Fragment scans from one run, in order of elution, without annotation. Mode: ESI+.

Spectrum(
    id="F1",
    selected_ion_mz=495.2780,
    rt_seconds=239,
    mz=[495.2790, 493.2291],
    abundance=[100, 4]
)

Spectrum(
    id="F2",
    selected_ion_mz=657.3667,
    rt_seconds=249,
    mz=[657.3665],
    abundance=[100]
)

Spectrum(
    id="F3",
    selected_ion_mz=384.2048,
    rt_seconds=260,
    mz=[384.2043],
    abundance=[100]
)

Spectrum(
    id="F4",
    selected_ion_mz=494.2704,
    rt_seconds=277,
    mz=[494.2701, 196.0863, 133.0851, 144.0728, 177.1101],
    abundance=[100, 8, 7, 5, 5]
)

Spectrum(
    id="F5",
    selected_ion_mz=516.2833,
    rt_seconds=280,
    mz=[516.2828, 133.0856, 513.7807, 507.2856, 513.2743, 514.7806],
    abundance=[100, 16, 9, 8, 6, 5]
)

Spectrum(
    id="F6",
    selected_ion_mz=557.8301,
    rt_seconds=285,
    mz=[144.0762, 177.1121],
    abundance=[100, 82]
)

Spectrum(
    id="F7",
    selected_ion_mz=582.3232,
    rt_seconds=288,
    mz=[582.3230, 166.0912, 133.0847],
    abundance=[100, 9, 8]
)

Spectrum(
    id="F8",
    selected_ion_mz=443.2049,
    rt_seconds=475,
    mz=[443.2047, 142.9373, 363.2493],
    abundance=[100, 14, 9]
)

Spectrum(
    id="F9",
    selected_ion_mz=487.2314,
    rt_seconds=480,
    mz=[487.2297, 419.1746, 367.2850, 239.1496, 133.0857, 142.9394, 365.1490, 383.1630, 437.1851, 407.2744, 368.2913, 401.1648],
    abundance=[100, 17, 11, 9, 8, 7, 7, 7, 6, 6, 5, 5]
)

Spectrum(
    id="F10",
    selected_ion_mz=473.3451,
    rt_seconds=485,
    mz=[473.3450, 115.9648, 287.1696],
    abundance=[100, 14, 5]
)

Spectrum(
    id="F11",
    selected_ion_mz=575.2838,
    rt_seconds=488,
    mz=[575.2843, 455.3402, 573.3984, 573.3475],
    abundance=[100, 12, 10, 5]
)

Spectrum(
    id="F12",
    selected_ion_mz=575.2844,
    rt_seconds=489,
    mz=[575.2850, 573.3995, 455.3359, 149.0257, 193.0487, 495.3248],
    abundance=[100, 22, 16, 8, 7, 5]
)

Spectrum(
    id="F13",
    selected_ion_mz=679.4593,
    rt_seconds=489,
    mz=[679.4596, 473.3480],
    abundance=[100, 5]
)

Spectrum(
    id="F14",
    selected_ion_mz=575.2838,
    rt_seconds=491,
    mz=[575.2845, 455.3382, 573.3969, 456.3419, 495.3306, 177.1172],
    abundance=[100, 11, 8, 5, 4, 3]
)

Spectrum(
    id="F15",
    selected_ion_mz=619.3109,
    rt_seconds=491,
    mz=[619.3091, 617.4235, 499.3589, 133.0867, 539.3546, 239.0844],
    abundance=[100, 18, 6, 3, 2, 2]
)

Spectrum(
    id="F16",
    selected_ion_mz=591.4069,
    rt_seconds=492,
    mz=[591.4076, 495.3844, 133.0856, 327.1993, 512.4107, 213.2183, 509.2768, 177.1112, 496.3904, 510.2841],
    abundance=[100, 14, 8, 6, 6, 5, 4, 4, 4, 4]
)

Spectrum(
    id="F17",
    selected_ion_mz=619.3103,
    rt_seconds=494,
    mz=[619.3109, 499.3626, 500.3580, 539.3564, 617.4168, 177.1086, 501.3667],
    abundance=[100, 13, 3, 2, 2, 1, 1]
)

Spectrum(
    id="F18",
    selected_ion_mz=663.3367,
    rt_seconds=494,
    mz=[663.3362, 543.3864, 544.3929, 563.3999, 661.4409, 583.3817, 562.4017],
    abundance=[100, 6, 3, 2, 1, 1, 1]
)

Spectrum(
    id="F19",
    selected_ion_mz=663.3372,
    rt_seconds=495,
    mz=[663.3370, 543.3886, 544.3945, 563.4004, 661.4444, 583.3671, 562.4066],
    abundance=[100, 5, 3, 2, 2, 1, 1]
)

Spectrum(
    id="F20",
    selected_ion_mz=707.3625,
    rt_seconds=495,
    mz=[707.3624, 607.4404, 606.4282, 227.2004, 587.4182, 605.4261, 705.4757, 228.2052],
    abundance=[100, 5, 4, 2, 2, 2, 2, 2]
)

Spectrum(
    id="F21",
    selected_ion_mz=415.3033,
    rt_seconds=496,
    mz=[415.3030, 354.3343],
    abundance=[100, 5]
)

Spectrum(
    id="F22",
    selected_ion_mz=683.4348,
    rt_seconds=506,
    mz=[683.4329],
    abundance=[100]
)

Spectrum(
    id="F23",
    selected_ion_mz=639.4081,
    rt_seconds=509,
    mz=[639.4083, 553.3104],
    abundance=[100, 3]
)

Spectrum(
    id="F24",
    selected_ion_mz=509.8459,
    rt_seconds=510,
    mz=[507.3289, 508.3304, 133.0867, 377.2240, 102.0650, 177.1132, 227.1985, 289.1612, 421.2305, 415.1777, 144.0771, 215.0845],
    abundance=[100, 56, 9, 9, 7, 7, 6, 6, 6, 5, 5, 5]
)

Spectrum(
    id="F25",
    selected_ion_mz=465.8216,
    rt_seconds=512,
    mz=[463.3033, 464.3060, 333.1904, 144.0768, 133.0862, 338.1670, 289.1617, 378.2012, 140.0377],
    abundance=[100, 62, 7, 6, 6, 5, 4, 4, 4]
)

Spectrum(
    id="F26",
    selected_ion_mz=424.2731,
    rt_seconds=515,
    mz=[324.3269, 424.2719, 325.3291, 162.0212],
    abundance=[100, 11, 4, 2]
)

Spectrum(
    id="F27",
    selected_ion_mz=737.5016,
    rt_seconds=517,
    mz=[737.5018, 133.0859],
    abundance=[100, 1]
)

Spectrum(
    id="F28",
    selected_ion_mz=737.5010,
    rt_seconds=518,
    mz=[737.5007],
    abundance=[100]
)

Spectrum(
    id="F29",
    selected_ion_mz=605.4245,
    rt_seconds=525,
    mz=[605.4239],
    abundance=[100]
)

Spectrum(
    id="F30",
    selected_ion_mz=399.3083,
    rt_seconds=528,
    mz=[399.3078, 324.3264, 325.3272],
    abundance=[100, 30, 11]
)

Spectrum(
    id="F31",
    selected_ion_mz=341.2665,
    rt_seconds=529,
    mz=[341.2675, 283.2633, 106.0855, 326.3099],
    abundance=[100, 10, 8, 3]
)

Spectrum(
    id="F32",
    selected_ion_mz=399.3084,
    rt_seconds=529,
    mz=[399.3088, 324.3266, 325.3317],
    abundance=[100, 14, 5]
)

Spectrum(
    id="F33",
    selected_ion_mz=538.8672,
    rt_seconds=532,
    mz=[144.0754, 177.1130, 377.2152, 133.0886, 166.0878, 289.1678, 340.3251, 188.1010, 333.1971],
    abundance=[100, 80, 78, 72, 55, 45, 43, 42, 35]
)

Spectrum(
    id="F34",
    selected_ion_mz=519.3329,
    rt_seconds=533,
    mz=[519.3326, 517.3702, 177.1130, 162.9875, 289.1618, 377.2176, 359.2056, 375.1984, 333.1872, 144.0776, 160.9694, 180.9977, 463.2617],
    abundance=[100, 83, 9, 7, 6, 6, 6, 4, 4, 4, 4, 3, 3]
)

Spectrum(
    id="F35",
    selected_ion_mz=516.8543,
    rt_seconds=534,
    mz=[177.1118, 133.0867, 375.2121, 102.0631, 377.2166, 333.1873, 144.0744, 289.1702, 166.0886, 188.1012],
    abundance=[100, 90, 77, 56, 51, 47, 36, 32, 31, 29]
)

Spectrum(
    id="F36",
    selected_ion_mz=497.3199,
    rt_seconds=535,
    mz=[497.3206, 144.0767, 177.1113, 333.1941, 377.2141, 427.2070, 133.0853, 289.1574, 482.2685, 495.3107],
    abundance=[100, 14, 10, 7, 7, 6, 5, 5, 4, 3]
)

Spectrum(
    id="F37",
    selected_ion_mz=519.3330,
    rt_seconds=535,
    mz=[519.3331, 517.3710, 359.2103, 162.9912, 144.0729, 133.0863, 375.2159, 421.2462, 166.0863, 180.9980, 164.9849, 377.2198, 221.1418, 481.2647, 160.9734, 199.0947],
    abundance=[100, 61, 10, 9, 9, 9, 6, 5, 5, 5, 5, 4, 4, 4, 4, 4]
)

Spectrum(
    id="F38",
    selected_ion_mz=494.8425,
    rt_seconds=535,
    mz=[133.0861, 177.1117, 333.1861, 144.0755, 427.2003, 289.1665, 443.2940, 419.2254, 221.1395, 378.2179, 377.2101, 166.0896, 435.2163, 188.1028],
    abundance=[100, 81, 81, 60, 52, 51, 36, 35, 33, 33, 33, 33, 30, 28]
)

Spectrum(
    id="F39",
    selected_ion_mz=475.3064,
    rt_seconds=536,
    mz=[475.3038, 473.3449, 133.0874, 472.7996, 421.2446, 375.2157, 177.1086, 289.1625, 333.1914, 472.2892],
    abundance=[100, 53, 11, 8, 6, 6, 5, 4, 4, 4]
)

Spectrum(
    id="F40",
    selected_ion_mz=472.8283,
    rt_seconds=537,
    mz=[177.1121, 133.0856, 377.2118, 144.0764, 333.1869, 289.1609],
    abundance=[100, 93, 75, 55, 48, 42]
)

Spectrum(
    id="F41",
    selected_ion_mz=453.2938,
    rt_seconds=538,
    mz=[453.2937, 133.0864, 144.0755, 450.7939],
    abundance=[100, 9, 8, 6]
)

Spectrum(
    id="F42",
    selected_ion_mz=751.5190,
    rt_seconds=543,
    mz=[751.5172, 748.5676, 133.0858],
    abundance=[100, 1, 1]
)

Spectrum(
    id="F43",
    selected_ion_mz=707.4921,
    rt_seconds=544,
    mz=[707.4927, 133.0836],
    abundance=[100, 1]
)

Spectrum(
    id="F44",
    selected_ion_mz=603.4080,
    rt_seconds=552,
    mz=[603.4084, 256.2383, 255.2277],
    abundance=[100, 2, 2]
)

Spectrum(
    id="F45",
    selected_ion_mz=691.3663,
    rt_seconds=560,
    mz=[691.3653, 571.4210, 590.4362],
    abundance=[100, 7, 4]
)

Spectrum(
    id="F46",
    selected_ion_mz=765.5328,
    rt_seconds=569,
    mz=[765.5345],
    abundance=[100]
)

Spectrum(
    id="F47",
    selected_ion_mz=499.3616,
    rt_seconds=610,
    mz=[499.3593, 499.2642, 499.4531],
    abundance=[100, 7, 3]
)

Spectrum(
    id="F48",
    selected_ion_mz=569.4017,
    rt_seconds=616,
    mz=[569.4019],
    abundance=[100]
)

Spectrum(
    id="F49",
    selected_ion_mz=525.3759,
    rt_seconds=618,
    mz=[525.3740, 442.3589],
    abundance=[100, 7]
)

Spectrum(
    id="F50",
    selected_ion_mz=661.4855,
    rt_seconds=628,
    mz=[661.4854],
    abundance=[100]
)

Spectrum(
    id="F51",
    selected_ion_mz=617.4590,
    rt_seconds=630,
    mz=[617.4593, 133.0849],
    abundance=[100, 2]
)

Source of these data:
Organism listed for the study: Homo sapiens
Acquired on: maXis
Health: no asthma
Material: child mattress dust
Dataset: Mattress Dust
